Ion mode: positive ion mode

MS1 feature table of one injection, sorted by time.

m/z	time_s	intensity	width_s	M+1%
101.070	769	1.4e1	19	-
496.398	769	7.1e0	3	-
282.907	769	5.1e0	5	-
110.017	770	3.3e1	32	-
113.016	770	2.9e1	10	-
165.989	771	1.4e1	3	-
178.996	771	8.1e0	4	-
141.956	771	2.6e1	5	-
144.981	771	1.1e1	8	-
213.890	771	6.1e0	7	-
688.505	771	5.1e0	3	-
429.316	772	2.8e1	5	-
102.092	772	6.1e0	7	-
141.966	773	4.3e1	4	-
408.354	773	2.1e1	5	-
158.006	773	1.4e1	6	-
258.890	773	8.1e0	7	-
102.011	773	5.1e0	4	-
115.963	774	2.7e1	7	-
241.884	774	2.2e1	20	-
101.013	774	7.1e0	7	-
363.314	774	1.5e1	6	-
108.971	774	5.1e0	5	-
110.019	776	2.8e1	10	-
563.200	776	1.1e1	3	-
111.982	776	8.1e0	4	-
165.986	777	1.7e1	3	-
284.914	777	9.9e0	6	-
509.288	778	3.1e1	4	-
473.359	778	1.2e1	3	-
338.275	778	3.3e1	5	-
167.989	778	5.1e0	4	-
184.990	779	4.5e1	5	-
157.999	779	1.1e1	3	-
438.367	779	6.1e0	10	-
141.986	780	3.6e1	8	-
100.014	780	1.6e1	6	-
101.072	780	1.3e1	4	-
163.992	780	6.1e0	4	-
101.008	780	8.9e0	4	-
659.358	780	6.1e0	5	-
140.995	781	3.3e1	11	-
113.967	781	3.3e1	10	-
182.962	781	2.4e1	4	-
711.448	781	9.7e0	3	-
128.951	781	1.5e1	5	-
367.378	781	1.2e1	2	-
256.905	781	1.1e1	3	-
142.987	782	2.3e1	4	-
101.509	782	1.6e1	5	-
408.363	782	1.4e1	7	-
182.192	782	7.1e0	3	-
124.956	782	6.1e0	5	-
100.009	782	1.6e1	6	-
693.464	783	5.1e0	5	-
243.887	783	3.2e1	7	-
223.990	783	1.8e1	10	-
165.986	783	1.8e1	8	-
102.506	783	6.1e0	2	-
158.964	784	3.0e1	5	-
112.515	784	3.6e1	10	14
156.983	784	1.8e1	4	-
341.261	784	1.3e1	4	-
111.521	785	4.5e1	18	-
154.980	785	2.0e1	5	-
424.357	785	1.1e1	7	-
101.010	785	8.1e0	8	-
145.957	785	2.0e1	5	-
138.975	785	1.0e1	7	-
223.994	786	1.9e1	8	-
112.961	786	8.8e0	5	-
167.987	786	6.1e0	3	-
473.336	787	8.1e0	3	-
115.965	788	3.2e1	47	-
335.270	788	9.3e0	4	-
890.536	788	6.5e0	4	-
144.997	788	6.3e0	5	-
140.998	788	3.2e1	3	-
531.397	788	2.0e1	5	-
101.069	788	1.4e1	5	-
111.979	788	9.5e0	4	-
408.387	788	9.3e0	5	-
575.404	788	9.1e0	4	-
100.956	789	7.1e0	7	-
161.981	789	5.1e0	5	-
158.001	789	1.5e1	11	-
101.073	789	1.5e1	4	-
128.954	789	1.2e1	9	-
590.430	789	7.3e0	5	-
112.957	789	5.1e0	4	-
153.972	790	7.1e0	5	-
114.016	790	7.1e0	5	-
491.158	790	7.1e0	4	-
366.377	790	4.2e1	6	-
319.280	790	7.1e0	5	-
126.961	790	7.1e0	4	-
102.508	790	7.1e0	4	-
410.356	790	5.1e0	6	-
100.010	791	2.0e1	10	-
113.962	792	3.1e1	3	-
